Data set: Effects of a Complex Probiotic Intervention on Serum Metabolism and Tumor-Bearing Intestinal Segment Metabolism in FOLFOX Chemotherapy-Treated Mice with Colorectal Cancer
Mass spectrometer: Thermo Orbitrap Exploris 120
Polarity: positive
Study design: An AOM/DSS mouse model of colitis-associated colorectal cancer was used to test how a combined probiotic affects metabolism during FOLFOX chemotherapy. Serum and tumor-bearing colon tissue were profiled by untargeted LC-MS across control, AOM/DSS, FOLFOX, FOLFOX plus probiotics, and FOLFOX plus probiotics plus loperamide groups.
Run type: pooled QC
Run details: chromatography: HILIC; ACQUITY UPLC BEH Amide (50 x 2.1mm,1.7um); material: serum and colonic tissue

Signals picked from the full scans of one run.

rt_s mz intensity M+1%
278 982.489 1.6e5 94
278 977.244 1.4e5 60
278 206.055 1.1e5 -
278 275.160 9.3e4 -
278 247.165 9.1e4 -
278 790.788 8.2e4 -
278 262.051 4.3e5 -
278 884.388 2.8e5 80
278 1092.166 1.3e5 -
278 1090.292 1.0e5 186
278 1095.291 9.5e4 87
278 266.173 9.0e4 -
278 1094.164 8.8e4 -
279 217.155 1.7e5 -
279 1096.539 7.0e4 -
279 1094.415 7.0e4 94
279 1098.162 6.8e4 -
279 1091.788 6.6e4 -
279 974.150 6.5e4 -
280 1090.164 8.8e4 -
280 1094.540 7.8e4 79
281 276.156 6.0e5 11
281 1090.543 1.5e5 -
281 1092.293 1.4e5 -
281 1091.914 7.0e4 205
281 293.171 1.9e5 -
281 1093.915 1.1e5 -
281 1094.666 7.5e4 -
281 1094.290 6.4e4 102
281 969.374 6.1e4 -
282 110.071 1.8e6 -
282 221.150 8.0e5 9
282 427.095 2.0e5 17
282 289.140 1.9e5 17
282 124.087 1.8e5 -
282 1090.417 1.8e5 -
282 318.130 1.7e5 20
282 241.031 1.0e5 -
282 1096.164 7.6e4 -
282 370.074 7.4e4 -
283 171.096 3.3e5 -
283 203.140 1.4e5 -
283 399.145 1.2e5 -
283 158.081 1.2e5 -
283 1090.039 6.6e4 -
283 203.161 6.2e4 -
284 375.224 7.7e5 -
284 156.069 2.5e5 -
284 642.326 1.2e5 96
284 367.056 9.7e4 -
284 973.708 8.5e4 -
285 613.159 1.4e5 25
285 204.147 1.4e5 -
285 1095.165 7.8e4 -
286 242.642 2.4e6 23
286 110.071 2.0e6 5
286 484.277 4.0e5 -
286 157.074 3.0e5 -
286 172.108 7.6e4 -
286 82.053 6.9e4 -
287 142.948 6.7e4 -
288 95.060 1.2e5 -
288 205.155 6.8e5 9
288 70.065 5.8e5 -
288 156.069 2.3e5 -
288 156.070 1.3e5 -
289 218.150 2.1e5 -
289 106.086 1.6e5 -
289 272.018 1.1e5 -
290 115.087 1.8e6 5
290 189.135 1.3e6 8
290 279.686 1.5e5 36
290 1039.022 6.5e4 -
291 220.926 7.0e4 -
291 200.023 6.7e4 -
291 874.838 6.5e4 -
291 145.097 6.1e4 -
291 188.139 8.1e5 7
291 152.071 1.5e5 -
291 301.152 1.3e5 -
291 973.488 8.0e4 -
292 297.145 1.5e5 -
292 876.241 1.5e5 -
292 175.144 1.2e5 -
292 197.101 9.4e4 -
292 1091.417 6.3e4 -
293 1090.669 1.7e5 -
293 874.737 1.1e5 -
293 874.538 1.1e5 -
293 974.040 7.6e4 -
293 174.124 3.6e5 -
293 1092.796 2.6e5 -
293 1090.918 1.6e5 -
293 971.707 1.4e5 -
293 876.440 1.1e5 -
293 1038.771 7.4e4 66
294 191.139 2.2e6 9
294 175.131 3.2e5 -
294 521.272 2.9e5 -
294 521.021 2.8e5 73
294 1092.921 2.8e5 -
294 240.111 2.6e5 -
294 1091.041 1.9e5 -
294 876.140 1.6e5 62
294 175.134 1.6e5 -
294 175.103 1.1e5 -
294 260.172 7.6e4 -
294 874.238 6.5e4 -
295 260.197 2.8e5 -
295 157.108 1.6e5 -
295 874.338 9.1e4 -
295 1091.291 7.5e4 -
295 973.377 6.2e4 -
296 176.116 7.9e5 -
296 319.161 2.4e5 14
296 971.818 1.3e5 -
296 973.599 9.2e4 -
296 694.360 8.8e4 77
296 521.773 7.8e4 -
296 972.042 7.5e4 -
296 1187.167 6.1e4 -
296 158.092 3.9e5 -
296 874.438 1.4e5 -
296 169.094 1.3e5 -
296 191.077 1.1e5 -
296 148.111 7.7e4 -
296 253.096 6.7e4 -
297 130.086 2.7e6 7
297 84.081 7.7e5 6
297 876.340 1.3e5 60
297 1091.167 1.0e5 -
297 874.639 1.0e5 -
297 1038.897 8.4e4 -
297 273.145 6.6e4 -
298 72.081 4.3e5 -
298 144.102 1.8e5 -
298 156.070 9.6e4 -
298 876.738 9.0e4 -
298 875.941 8.4e4 -
298 190.157 6.7e4 -
298 973.152 6.5e4 -
299 175.111 4.4e5 7
299 175.129 4.0e5 -
299 175.143 1.1e5 -
299 147.121 7.6e4 -
299 1038.647 6.6e4 -
299 148.116 6.2e5 -
299 391.961 7.1e4 -
299 214.647 6.6e4 -
300 175.127 2.5e5 -
300 876.041 1.0e5 124
301 357.250 1.1e6 18
301 208.156 1.9e5 -
301 179.129 1.5e5 -
301 223.045 7.0e4 -
301 109.076 1.1e5 -
302 161.129 2.3e6 8
302 158.165 8.6e4 -
304 369.250 1.8e5 -
304 156.070 1.1e5 -
304 309.166 1.6e6 14
304 228.090 9.4e4 -
304 185.128 6.2e4 -
304 874.236 6.1e4 -
305 124.039 6.2e4 -
306 175.143 1.2e6 12
306 151.626 3.4e5 16
307 104.071 7.9e5 -
307 74.060 6.6e5 -
307 151.062 1.3e5 -
307 197.989 9.1e4 -
308 298.187 2.7e5 15
310 290.269 1.2e5 -
310 84.064 6.6e4 -
311 202.180 1.1e5 -
311 246.243 6.1e4 -
313 114.066 8.4e5 -
313 146.081 2.3e5 -
313 206.152 1.5e5 22
313 127.098 6.4e4 -
313 83.060 1.4e6 -
313 97.076 6.9e5 -
313 99.092 9.2e4 -
314 301.141 1.2e5 17
315 156.070 7.2e4 -
316 122.081 9.5e5 -
316 616.178 1.3e5 41
317 151.123 7.5e4 -
317 165.139 7.3e4 -
317 250.178 1.3e5 -
317 191.154 7.0e4 -
319 177.139 8.3e4 -
320 120.081 1.4e5 -
320 106.065 6.2e4 -
326 130.159 4.3e5 9
328 260.212 9.3e4 -
329 246.197 7.7e4 -
340 250.988 1.2e5 -
342 647.460 2.3e5 -
344 338.342 3.3e5 24
346 648.463 1.1e5 -
355 74.097 1.2e6 -
